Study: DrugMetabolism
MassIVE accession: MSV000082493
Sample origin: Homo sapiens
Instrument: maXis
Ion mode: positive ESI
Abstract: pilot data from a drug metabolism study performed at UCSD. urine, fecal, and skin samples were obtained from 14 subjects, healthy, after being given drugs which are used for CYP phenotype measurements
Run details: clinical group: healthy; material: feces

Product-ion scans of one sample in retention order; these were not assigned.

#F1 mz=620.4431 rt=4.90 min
peak_mz | Abundance
----- | -----
620.443 | 100
540.004 | 4

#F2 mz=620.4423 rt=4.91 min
peak_mz | Abundance
----- | -----
620.443 | 100
540.005 | 3

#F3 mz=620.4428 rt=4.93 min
peak_mz | Abundance
----- | -----
620.443 | 100
540.011 | 3

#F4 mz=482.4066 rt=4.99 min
peak_mz | Abundance
----- | -----
465.379 | 100
482.408 | 58
283.174 | 44
466.382 | 37
133.082 | 32
89.054 | 28
177.108 | 26
421.350 | 22
239.144 | 15
271.260 | 14
221.133 | 12
85.095 | 11
183.212 | 9
315.300 | 7

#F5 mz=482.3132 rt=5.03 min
peak_mz | Abundance
----- | -----
482.314 | 100
465.375 | 65
283.174 | 51
133.084 | 27
177.108 | 22
421.344 | 15
466.391 | 14
195.116 | 9
239.148 | 9
115.071 | 9
173.100 | 8
479.813 | 8
183.201 | 8
437.316 | 7

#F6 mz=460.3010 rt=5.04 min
peak_mz | Abundance
----- | -----
460.301 | 100
457.353 | 23
457.317 | 14
458.351 | 10
133.085 | 7
177.110 | 4
89.067 | 3
173.099 | 3
257.187 | 3
457.769 | 3
271.122 | 3
443.347 | 3
109.099 | 2
111.113 | 2

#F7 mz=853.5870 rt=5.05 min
peak_mz | Abundance
----- | -----
853.585 | 100
795.550 | 2
851.579 | 2
678.524 | 2
311.199 | 1
156.983 | 1
849.606 | 1
851.330 | 1
389.258 | 1
523.283 | 1
543.304 | 1
679.326 | 1
668.997 | 1
330.999 | 1

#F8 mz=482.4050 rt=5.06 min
peak_mz | Abundance
----- | -----
465.382 | 100
133.083 | 44
482.407 | 41
283.176 | 41
466.379 | 28
89.054 | 18
177.107 | 16
221.138 | 12
315.286 | 8
271.262 | 7
479.313 | 7
195.128 | 7
85.096 | 7
284.174 | 7

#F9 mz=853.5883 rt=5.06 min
peak_mz | Abundance
----- | -----
853.585 | 100
850.630 | 2
766.548 | 2
253.102 | 2
229.214 | 1
405.194 | 1
299.195 | 1
849.636 | 1
813.032 | 1
174.993 | 1
787.613 | 1
314.170 | 1
587.375 | 1
566.345 | 1

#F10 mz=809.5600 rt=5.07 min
peak_mz | Abundance
----- | -----
809.560 | 100
805.613 | 2
355.282 | 1
806.613 | 1
491.034 | 1
759.616 | 1
617.341 | 1
339.242 | 1
176.996 | 1
473.791 | 1
415.036 | 1
769.190 | 1
133.085 | 1
169.196 | 1

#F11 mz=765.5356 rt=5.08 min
peak_mz | Abundance
----- | -----
765.534 | 100
736.293 | 1
337.105 | 1
719.993 | 1
613.223 | 1
490.673 | 1
763.490 | 1
702.040 | 1
193.085 | 1
354.190 | 1
433.931 | 1
133.080 | 1
361.211 | 1
745.058 | 1

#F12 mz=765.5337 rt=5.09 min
peak_mz | Abundance
----- | -----
765.533 | 100
762.580 | 1
482.312 | 1
258.255 | 1
763.316 | 1
565.052 | 1
475.180 | 1
330.964 | 1
763.949 | 1

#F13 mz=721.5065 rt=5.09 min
peak_mz | Abundance
----- | -----
721.507 | 100
681.388 | 1
541.841 | 1
718.654 | 1
337.118 | 1
571.287 | 1
718.571 | 1
80.941 | 1
679.441 | 1
719.466 | 1
125.095 | 1
627.403 | 1
101.064 | 1
614.937 | 1

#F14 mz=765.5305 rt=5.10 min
peak_mz | Abundance
----- | -----
765.532 | 100
501.136 | 1
311.256 | 1
164.923 | 1
401.169 | 1
761.622 | 1

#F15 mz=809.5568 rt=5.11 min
peak_mz | Abundance
----- | -----
809.561 | 100
805.610 | 3
302.272 | 2
293.208 | 2
704.368 | 2
184.072 | 2
223.100 | 2
805.496 | 2
624.856 | 2
764.965 | 2
228.005 | 2
639.400 | 2
339.177 | 2
424.347 | 2

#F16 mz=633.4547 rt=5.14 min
peak_mz | Abundance
----- | -----
633.455 | 100
630.505 | 1

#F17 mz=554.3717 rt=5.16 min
peak_mz | Abundance
----- | -----
554.373 | 100
175.125 | 5
551.251 | 4
551.362 | 4
551.627 | 4
123.081 | 3
552.857 | 3
163.131 | 3
300.060 | 3
221.215 | 2
273.188 | 2
215.139 | 2
314.205 | 2
475.810 | 2

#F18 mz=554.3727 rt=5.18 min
peak_mz | Abundance
----- | -----
554.371 | 100
447.288 | 5
551.365 | 5
551.652 | 4
550.643 | 4
178.948 | 3
552.632 | 3
215.142 | 3
507.523 | 2
81.025 | 2
551.833 | 2
175.132 | 2
327.171 | 2
139.113 | 2

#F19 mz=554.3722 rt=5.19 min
peak_mz | Abundance
----- | -----
554.372 | 100
551.625 | 10
431.281 | 6
292.223 | 4
465.288 | 4
552.641 | 4
551.371 | 3
268.010 | 3
244.171 | 3
518.323 | 3
552.363 | 3
99.077 | 3
80.941 | 2
215.144 | 2

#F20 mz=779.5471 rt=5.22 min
peak_mz | Abundance
----- | -----
779.550 | 100
404.825 | 4
776.513 | 4
182.119 | 3
577.206 | 3
775.456 | 3
258.258 | 3
227.018 | 3
664.334 | 3
451.869 | 3
117.085 | 2
423.234 | 2
614.712 | 2
337.116 | 2

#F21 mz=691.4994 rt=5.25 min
peak_mz | Abundance
----- | -----
691.493 | 100
689.448 | 6
666.562 | 6
379.279 | 4
659.044 | 4
379.048 | 4
350.223 | 4
509.305 | 3
551.491 | 3
573.335 | 3
555.281 | 3
205.015 | 3
244.052 | 3
541.257 | 3

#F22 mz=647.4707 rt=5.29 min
peak_mz | Abundance
----- | -----
647.470 | 100
337.107 | 12
529.792 | 2
561.378 | 2
645.435 | 2
209.085 | 2
486.339 | 2
644.473 | 2
134.077 | 2
579.260 | 2
89.053 | 1
173.020 | 1
623.409 | 1
338.124 | 1

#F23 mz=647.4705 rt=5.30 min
peak_mz | Abundance
----- | -----
647.472 | 100
337.105 | 20
644.005 | 3
645.589 | 2
132.975 | 2
600.370 | 2
631.497 | 2
211.924 | 2
645.411 | 2
429.012 | 2
410.953 | 2
644.626 | 2
617.371 | 1
166.085 | 1

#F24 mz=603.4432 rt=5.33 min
peak_mz | Abundance
----- | -----
603.444 | 100
601.311 | 27
545.249 | 2
259.037 | 2
167.038 | 2
437.304 | 2
292.914 | 1
166.918 | 1
500.228 | 1
562.160 | 1
573.269 | 1
601.571 | 1
145.101 | 1
457.327 | 1

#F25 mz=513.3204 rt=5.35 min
peak_mz | Abundance
----- | -----
513.320 | 100
511.329 | 12
511.288 | 8
270.154 | 4
511.371 | 4
248.020 | 3
389.248 | 3
151.002 | 3
341.246 | 3
213.010 | 3
368.293 | 3
487.244 | 3
249.189 | 3
457.190 | 3

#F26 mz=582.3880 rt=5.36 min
peak_mz | Abundance
----- | -----
582.384 | 100
337.112 | 13
133.085 | 10
509.161 | 10
255.102 | 9
131.101 | 9
182.146 | 9
261.036 | 9
272.187 | 9
428.827 | 8
580.794 | 8
233.178 | 8
321.115 | 8
546.404 | 8

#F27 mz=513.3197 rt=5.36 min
peak_mz | Abundance
----- | -----
513.317 | 100
179.109 | 4
448.209 | 4
402.224 | 4
142.933 | 4
511.359 | 3
511.277 | 3
142.021 | 3
427.833 | 3
362.276 | 3
471.300 | 3
510.340 | 3
332.976 | 3
173.076 | 3

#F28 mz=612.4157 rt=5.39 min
peak_mz | Abundance
----- | -----
612.414 | 100
259.036 | 11
215.152 | 10
190.169 | 8
514.001 | 8
528.180 | 8
609.351 | 8
609.389 | 8
396.703 | 7
80.947 | 6
282.295 | 6
215.124 | 6
105.064 | 6
176.118 | 6

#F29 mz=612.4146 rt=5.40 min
peak_mz | Abundance
----- | -----
612.417 | 100
604.497 | 4
610.439 | 4
157.101 | 4
597.967 | 4
306.019 | 3
145.092 | 3
609.862 | 3
119.095 | 3
186.117 | 3
125.006 | 3
601.928 | 2
117.086 | 2
549.377 | 2

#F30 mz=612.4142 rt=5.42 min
peak_mz | Abundance
----- | -----
612.415 | 100
117.085 | 3
331.172 | 3
389.251 | 2
609.344 | 2
227.066 | 2
273.177 | 2
256.156 | 2
186.122 | 2
222.149 | 2
546.372 | 2
537.312 | 1
562.373 | 1
563.064 | 1

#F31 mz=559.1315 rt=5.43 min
peak_mz | Abundance
----- | -----
559.131 | 100
373.098 | 4
301.065 | 2
225.040 | 2
541.336 | 2
302.059 | 2
355.062 | 2
371.099 | 2
176.901 | 2
346.751 | 2
223.061 | 2
287.011 | 2
357.072 | 2
230.011 | 2

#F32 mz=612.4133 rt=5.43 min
peak_mz | Abundance
----- | -----
612.413 | 100
101.092 | 3
186.124 | 3
431.384 | 2
117.086 | 2
610.563 | 2
157.100 | 2
348.268 | 2
372.217 | 2
214.139 | 2
225.045 | 2
372.100 | 1
373.247 | 1
329.075 | 1

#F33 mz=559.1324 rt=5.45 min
peak_mz | Abundance
----- | -----
559.130 | 100
557.318 | 16
237.121 | 12
372.103 | 11
556.645 | 11
374.068 | 10
87.039 | 9
523.236 | 9
351.302 | 8
301.056 | 8
228.167 | 7
224.073 | 7
306.211 | 7
497.387 | 7

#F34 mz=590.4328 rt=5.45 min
peak_mz | Abundance
----- | -----
587.548 | 100
588.550 | 39
204.152 | 31
233.176 | 28
175.130 | 27
117.087 | 25
108.080 | 25
87.036 | 22
115.072 | 21
137.104 | 20
173.113 | 15
262.197 | 13
381.166 | 12
587.413 | 12

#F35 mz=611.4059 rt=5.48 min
peak_mz | Abundance
----- | -----
611.408 | 100
609.352 | 12
609.432 | 11
145.116 | 8
245.167 | 8
445.042 | 8
215.143 | 7
572.827 | 7
337.098 | 7
115.072 | 7
277.219 | 7
298.103 | 7
591.543 | 7
590.497 | 6

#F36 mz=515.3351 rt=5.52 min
peak_mz | Abundance
----- | -----
515.334 | 100
513.330 | 9
235.137 | 5
415.229 | 4
197.190 | 4
424.153 | 4
311.146 | 4
363.168 | 4
475.157 | 3
352.165 | 3
368.793 | 3
398.712 | 3
453.303 | 3
441.344 | 3

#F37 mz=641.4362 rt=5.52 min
peak_mz | Abundance
----- | -----
641.437 | 100
186.122 | 5
563.372 | 5
137.008 | 4
293.174 | 4
391.308 | 4
233.182 | 3
638.544 | 3
614.868 | 3
638.453 | 3
129.087 | 3
360.252 | 3
380.248 | 3
81.026 | 3

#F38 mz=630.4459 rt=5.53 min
peak_mz | Abundance
----- | -----
186.122 | 100
215.145 | 54
175.132 | 50
117.085 | 49
244.166 | 40
291.216 | 34
505.331 | 34
157.100 | 25
99.076 | 23
273.186 | 23
331.223 | 20
233.172 | 19
627.426 | 16
563.372 | 15

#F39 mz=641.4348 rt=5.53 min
peak_mz | Abundance
----- | -----
641.436 | 100
215.150 | 4
561.360 | 3
233.178 | 2
614.267 | 2
248.236 | 2
186.125 | 2
302.203 | 2
302.708 | 2
283.270 | 2
312.149 | 2
337.104 | 2
638.452 | 2
638.945 | 2

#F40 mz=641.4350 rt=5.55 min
peak_mz | Abundance
----- | -----
641.433 | 100
117.085 | 3
215.140 | 2
447.291 | 2
621.410 | 2
622.424 | 2
244.170 | 2
311.313 | 2
251.183 | 2
267.756 | 2
81.019 | 2
563.273 | 2
175.132 | 1
233.161 | 1

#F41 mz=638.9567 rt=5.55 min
peak_mz | Abundance
----- | -----
117.087 | 100
630.953 | 77
157.102 | 66
337.110 | 56
302.707 | 54
636.614 | 53
302.210 | 49
620.399 | 49
391.310 | 43
505.337 | 43
389.256 | 39
247.098 | 38
279.863 | 36
635.418 | 36

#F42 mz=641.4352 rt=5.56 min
peak_mz | Abundance
----- | -----
641.435 | 100
186.128 | 2
215.146 | 2
460.988 | 2
273.188 | 2
638.961 | 2
302.224 | 2
560.819 | 1
606.460 | 1
284.264 | 1
639.284 | 1
491.110 | 1
176.132 | 1
331.242 | 1

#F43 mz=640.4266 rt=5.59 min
peak_mz | Abundance
----- | -----
640.426 | 100
199.003 | 8
101.089 | 7
302.210 | 7
391.309 | 7
356.217 | 6
226.881 | 6
115.074 | 6
173.121 | 6
535.664 | 6
175.129 | 5
200.861 | 5
239.126 | 5
504.334 | 5

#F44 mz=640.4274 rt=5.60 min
peak_mz | Abundance
----- | -----
640.432 | 100
638.396 | 10
113.055 | 9
377.343 | 9
312.300 | 9
157.104 | 8
283.264 | 7
326.130 | 7
307.258 | 7
322.732 | 7
193.118 | 7
309.274 | 6
483.383 | 6
172.992 | 6

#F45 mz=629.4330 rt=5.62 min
peak_mz | Abundance
----- | -----
626.408 | 100
185.116 | 30
243.164 | 24
186.118 | 23
115.069 | 22
627.413 | 20
626.918 | 19
117.087 | 17
157.102 | 15
389.252 | 15
298.723 | 14
627.911 | 14
214.138 | 13
116.072 | 13

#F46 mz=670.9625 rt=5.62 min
peak_mz | Abundance
----- | -----
670.961 | 100
667.463 | 21
175.128 | 21
645.618 | 15
668.123 | 13
510.050 | 10
667.790 | 10
273.108 | 10
261.050 | 10
83.076 | 9
103.034 | 9
623.327 | 9
242.998 | 9
659.989 | 9

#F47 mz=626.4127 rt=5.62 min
peak_mz | Abundance
----- | -----
623.031 | 100
624.035 | 27
626.409 | 21
622.016 | 5

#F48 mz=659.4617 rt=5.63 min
peak_mz | Abundance
----- | -----
117.088 | 100
233.173 | 40
186.123 | 38
215.141 | 37
175.128 | 32
545.372 | 16
656.934 | 15
157.118 | 15
291.208 | 14
643.458 | 13
264.203 | 13
331.264 | 13
302.196 | 11
187.125 | 11

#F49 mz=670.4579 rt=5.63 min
peak_mz | Abundance
----- | -----
670.456 | 100
360.243 | 5
668.137 | 4
273.181 | 4
344.242 | 4
484.725 | 4
667.944 | 4
668.614 | 4
488.403 | 4
99.072 | 3
337.200 | 3
377.238 | 3
476.209 | 3
138.981 | 3

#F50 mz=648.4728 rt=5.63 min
peak_mz | Abundance
----- | -----
337.104 | 100
233.174 | 17
175.129 | 17
338.113 | 13
117.089 | 10
137.103 | 10
166.122 | 9
204.153 | 9
116.071 | 8
291.221 | 7
87.039 | 5
487.324 | 5
195.147 | 5
490.356 | 5

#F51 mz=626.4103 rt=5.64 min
peak_mz | Abundance
----- | -----
623.031 | 100
624.031 | 27
626.413 | 24
622.028 | 5

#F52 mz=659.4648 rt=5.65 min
peak_mz | Abundance
----- | -----
117.087 | 100
215.144 | 82
186.122 | 81
244.164 | 51
447.291 | 40
389.251 | 40
81.027 | 37
233.179 | 36
118.093 | 26
157.099 | 26
302.208 | 26
175.129 | 22
621.405 | 21
291.211 | 18

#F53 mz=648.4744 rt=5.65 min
peak_mz | Abundance
----- | -----
337.103 | 100
108.081 | 47
175.133 | 45
117.085 | 30
137.104 | 18
233.176 | 18
87.038 | 14
157.120 | 12
115.072 | 11
204.152 | 9
407.312 | 8
166.132 | 7
309.227 | 6
79.059 | 6

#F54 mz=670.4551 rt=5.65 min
peak_mz | Abundance
----- | -----
670.457 | 100
667.981 | 6
668.130 | 3
298.995 | 3
195.147 | 3
667.389 | 2
644.602 | 2
667.908 | 2
301.185 | 2
81.027 | 2
660.502 | 2
667.438 | 2
157.082 | 2
302.219 | 2

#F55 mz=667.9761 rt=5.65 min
peak_mz | Abundance
----- | -----
244.161 | 100
665.446 | 81
273.191 | 72
643.592 | 54
284.821 | 49
157.104 | 48
175.133 | 48
182.012 | 46
395.848 | 43
81.023 | 42
184.076 | 42
187.123 | 41
100.080 | 39
233.177 | 39

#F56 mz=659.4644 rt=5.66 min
peak_mz | Abundance
----- | -----
186.122 | 100
215.143 | 73
117.086 | 67
244.163 | 48
273.186 | 47
175.129 | 46
302.204 | 36
389.253 | 31
505.329 | 31
233.178 | 26
157.100 | 24
447.302 | 21
216.149 | 18
99.074 | 17

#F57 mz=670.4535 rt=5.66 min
peak_mz | Abundance
----- | -----
670.455 | 100
668.485 | 3
667.790 | 3
667.963 | 3
668.104 | 2
302.220 | 2
667.477 | 2
645.609 | 2
563.376 | 2
667.522 | 2
579.835 | 2
175.133 | 2
389.265 | 2
177.118 | 1

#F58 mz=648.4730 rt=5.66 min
peak_mz | Abundance
----- | -----
337.102 | 100
175.130 | 63
233.176 | 37
108.082 | 35
166.125 | 32
117.087 | 31
204.153 | 24
137.102 | 24
262.201 | 22
157.120 | 17
291.226 | 11
338.105 | 10
320.234 | 9
99.074 | 9

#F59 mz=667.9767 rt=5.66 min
peak_mz | Abundance
----- | -----
186.126 | 100
665.440 | 94
117.084 | 71
373.827 | 56
506.338 | 49
667.984 | 49
245.163 | 48
175.127 | 38
136.097 | 36
664.469 | 32
430.385 | 31
353.249 | 30
401.304 | 30
563.381 | 30

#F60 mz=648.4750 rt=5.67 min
peak_mz | Abundance
----- | -----
337.104 | 100
117.087 | 66
108.081 | 64
175.129 | 46
137.102 | 38
233.175 | 31
204.153 | 29
291.215 | 21
115.070 | 19
166.124 | 13
138.105 | 12
87.036 | 10
338.108 | 9
99.074 | 9

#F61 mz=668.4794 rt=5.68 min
peak_mz | Abundance
----- | -----
665.435 | 100
668.483 | 100
359.231 | 52
370.810 | 42
178.114 | 40
302.204 | 38
665.476 | 38
666.445 | 38
563.362 | 36
215.123 | 33
313.074 | 33
505.335 | 32
659.460 | 32
666.921 | 32

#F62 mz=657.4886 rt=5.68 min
peak_mz | Abundance
----- | -----
186.124 | 100
215.145 | 64
81.026 | 50
115.070 | 48
621.419 | 48
389.249 | 47
117.086 | 46
447.290 | 41
244.164 | 33
175.134 | 31
157.121 | 30
157.098 | 27
206.138 | 24
273.186 | 24

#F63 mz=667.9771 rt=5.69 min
peak_mz | Abundance
----- | -----
667.986 | 100
665.423 | 68
175.130 | 61
273.188 | 61
215.144 | 59
447.289 | 51
659.487 | 33
604.989 | 31
131.064 | 29
643.598 | 29
666.450 | 29
665.470 | 28
244.879 | 27
174.134 | 24

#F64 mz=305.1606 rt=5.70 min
peak_mz | Abundance
----- | -----
303.231 | 100
277.882 | 98
234.897 | 79
184.878 | 77
230.902 | 56
125.068 | 53
282.895 | 53
81.063 | 51
233.201 | 49
275.275 | 49
258.860 | 42
189.126 | 37
291.097 | 37

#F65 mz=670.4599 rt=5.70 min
peak_mz | Abundance
----- | -----
670.455 | 100
667.792 | 9
667.459 | 7
668.126 | 5
668.945 | 5
181.098 | 3
337.109 | 3
667.397 | 3
644.601 | 3
153.003 | 3
392.302 | 3
502.806 | 3
215.140 | 2
526.414 | 2

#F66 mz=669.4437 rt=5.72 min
peak_mz | Abundance
----- | -----
669.448 | 100
667.456 | 21
667.790 | 16
392.305 | 10
644.592 | 9
185.112 | 9
561.418 | 8
108.082 | 8
606.083 | 7
204.150 | 7
667.074 | 7
429.294 | 7
279.231 | 6
302.214 | 6

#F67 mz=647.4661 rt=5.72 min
peak_mz | Abundance
----- | -----
337.105 | 100
115.071 | 30
117.086 | 27
204.156 | 23
175.133 | 21
108.080 | 20
137.100 | 18
157.118 | 15
338.110 | 13
99.074 | 13
645.492 | 10
645.556 | 10
563.384 | 10
644.588 | 10

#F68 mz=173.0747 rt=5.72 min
peak_mz | Abundance
----- | -----
173.074 | 100
101.071 | 9
107.054 | 7
150.956 | 6
152.956 | 6
140.971 | 6
148.944 | 5
133.926 | 5

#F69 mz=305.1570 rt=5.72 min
peak_mz | Abundance
----- | -----
305.157 | 100
107.962 | 13
151.032 | 10
278.894 | 9
280.901 | 9
209.084 | 8
217.027 | 8
149.096 | 8
210.895 | 8
89.015 | 7
92.965 | 7
260.249 | 7
189.128 | 6
184.876 | 6

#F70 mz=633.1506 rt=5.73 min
peak_mz | Abundance
----- | -----
633.149 | 100
373.098 | 8
371.107 | 6
372.099 | 6
631.392 | 6
108.080 | 5
355.068 | 5
357.069 | 5
300.064 | 4
175.129 | 4
309.223 | 4
630.869 | 4
301.058 | 4
87.040 | 4

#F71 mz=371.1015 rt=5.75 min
peak_mz | Abundance
----- | -----
355.068 | 100
285.010 | 58
371.104 | 30
356.067 | 29
331.307 | 19
369.291 | 18
91.049 | 18
299.063 | 18
80.942 | 12
303.022 | 10
279.169 | 10
209.086 | 8
357.088 | 8
311.843 | 8

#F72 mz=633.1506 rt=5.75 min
peak_mz | Abundance
----- | -----
633.150 | 100
357.064 | 12
373.097 | 8
108.082 | 6
355.066 | 6
372.105 | 5
299.056 | 4
630.882 | 4
223.060 | 4
371.101 | 4
356.070 | 3
302.063 | 3
630.386 | 3
301.060 | 3

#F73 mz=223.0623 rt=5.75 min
peak_mz | Abundance
----- | -----
223.062 | 100
200.969 | 55
138.969 | 12
177.953 | 10
201.982 | 10
184.880 | 9

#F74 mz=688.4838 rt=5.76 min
peak_mz | Abundance
----- | -----
117.087 | 100
186.123 | 68
175.132 | 66
302.202 | 43
244.162 | 40
505.334 | 38
81.026 | 35
215.146 | 27
157.101 | 23
389.247 | 20
685.455 | 20
506.335 | 18
525.913 | 18
524.412 | 17

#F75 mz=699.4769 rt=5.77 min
peak_mz | Abundance
----- | -----
699.476 | 100
337.106 | 5
426.982 | 4
175.137 | 4
83.045 | 3
273.212 | 3
177.118 | 3
693.738 | 2
229.957 | 2
411.254 | 2
695.455 | 2
272.166 | 2
655.436 | 2
649.082 | 2

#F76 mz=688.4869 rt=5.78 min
peak_mz | Abundance
----- | -----
186.120 | 100
215.144 | 81
117.087 | 65
244.164 | 64
175.136 | 46
157.099 | 38
679.458 | 35
115.071 | 34
273.185 | 30
685.430 | 30
447.292 | 20
233.172 | 19
157.122 | 16
391.296 | 16

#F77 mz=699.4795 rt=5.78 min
peak_mz | Abundance
----- | -----
699.476 | 100
244.166 | 4
206.163 | 2
649.248 | 2
583.272 | 2
261.131 | 2
341.089 | 2
117.089 | 2
389.776 | 2
573.469 | 2
696.432 | 2
245.014 | 1
209.079 | 1
419.318 | 1

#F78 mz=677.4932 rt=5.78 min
peak_mz | Abundance
----- | -----
117.087 | 100
137.105 | 80
175.130 | 68
233.173 | 58
365.133 | 44
166.129 | 39
157.122 | 38
108.083 | 37
87.039 | 34
204.149 | 30
337.105 | 28
262.192 | 24
195.148 | 16
99.074 | 16

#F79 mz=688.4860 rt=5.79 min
peak_mz | Abundance
----- | -----
186.121 | 100
117.087 | 74
244.165 | 70
215.142 | 66
273.187 | 63
175.132 | 43
157.100 | 36
115.070 | 30
233.175 | 26
206.139 | 24
99.076 | 24
302.208 | 22
185.113 | 21
389.253 | 21

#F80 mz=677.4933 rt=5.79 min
peak_mz | Abundance
----- | -----
175.131 | 100
233.173 | 66
117.086 | 63
137.105 | 49
166.126 | 49
204.152 | 46
365.136 | 35
108.080 | 34
262.198 | 32
99.075 | 21
291.211 | 18
115.073 | 18
157.118 | 16
87.038 | 16

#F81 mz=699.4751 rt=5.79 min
peak_mz | Abundance
----- | -----
699.476 | 100
337.102 | 2
697.003 | 2
697.500 | 2
621.416 | 2
186.123 | 2
244.162 | 2
487.320 | 1
371.102 | 1
310.182 | 1
357.286 | 1
677.626 | 1
117.083 | 1
302.712 | 1

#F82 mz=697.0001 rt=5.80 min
peak_mz | Abundance
----- | -----
215.141 | 100
695.475 | 75
661.454 | 73
505.827 | 69
692.549 | 67
571.165 | 65
137.107 | 63
554.303 | 63
688.470 | 63
688.995 | 62
274.192 | 60
331.231 | 58
400.723 | 58
563.382 | 58

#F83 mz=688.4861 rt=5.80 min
peak_mz | Abundance
----- | -----
186.122 | 100
244.167 | 61
215.144 | 54
117.088 | 47
233.174 | 40
175.131 | 40
273.189 | 37
447.291 | 34
563.377 | 28
389.251 | 25
101.089 | 23
115.072 | 23
206.141 | 23
505.337 | 23

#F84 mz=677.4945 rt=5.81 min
peak_mz | Abundance
----- | -----
175.131 | 100
233.174 | 92
117.087 | 90
108.080 | 77
137.102 | 76
204.151 | 63
365.133 | 56
291.218 | 54
166.126 | 41
262.197 | 38
115.071 | 36
157.120 | 35
99.075 | 33
337.108 | 26

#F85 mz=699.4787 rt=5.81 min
peak_mz | Abundance
----- | -----
699.477 | 100
697.503 | 3
679.460 | 2
117.087 | 2
688.491 | 2
618.860 | 2
432.928 | 2
691.009 | 1
696.929 | 1
696.567 | 1
429.281 | 1
697.032 | 1
133.082 | 1
175.132 | 1

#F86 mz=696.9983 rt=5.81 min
peak_mz | Abundance
----- | -----
244.162 | 100
697.006 | 84
337.104 | 53
210.122 | 48
389.249 | 41
688.501 | 40
233.186 | 39
192.102 | 38
101.089 | 34
611.316 | 34
233.166 | 31
689.501 | 31
183.172 | 29
311.294 | 28

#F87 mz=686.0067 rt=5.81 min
peak_mz | Abundance
----- | -----
186.121 | 100
447.291 | 81
175.128 | 67
273.184 | 51
157.099 | 49
81.026 | 48
244.168 | 40
621.415 | 40
117.085 | 39
389.268 | 39
679.464 | 38
215.147 | 36
233.172 | 32
445.288 | 32

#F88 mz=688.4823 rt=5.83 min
peak_mz | Abundance
----- | -----
215.144 | 100
244.163 | 77
185.114 | 76
233.172 | 69
302.206 | 66
157.100 | 61
186.122 | 61
273.189 | 49
117.087 | 48
563.372 | 40
99.077 | 38
447.300 | 38
175.130 | 35
621.422 | 34

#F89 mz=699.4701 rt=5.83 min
peak_mz | Abundance
----- | -----
699.476 | 100
697.001 | 3
175.129 | 2
157.097 | 2
311.727 | 2
156.088 | 2
696.519 | 2
216.146 | 2
125.125 | 2
691.999 | 2
692.772 | 2
695.967 | 2
210.983 | 2
563.416 | 2

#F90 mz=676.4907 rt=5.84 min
peak_mz | Abundance
----- | -----
175.129 | 100
365.138 | 86
233.174 | 65
117.087 | 53
337.104 | 44
204.152 | 38
108.082 | 27
137.105 | 26
195.147 | 24
115.072 | 21
157.121 | 21
87.039 | 19
262.194 | 17
425.311 | 16

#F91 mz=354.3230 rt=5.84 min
peak_mz | Abundance
----- | -----
331.303 | 100
354.320 | 35
313.283 | 28
131.085 | 27
295.282 | 18
101.041 | 17
95.011 | 14
332.326 | 13
349.312 | 12
132.084 | 12
135.077 | 10
221.977 | 10
190.899 | 9
247.206 | 9
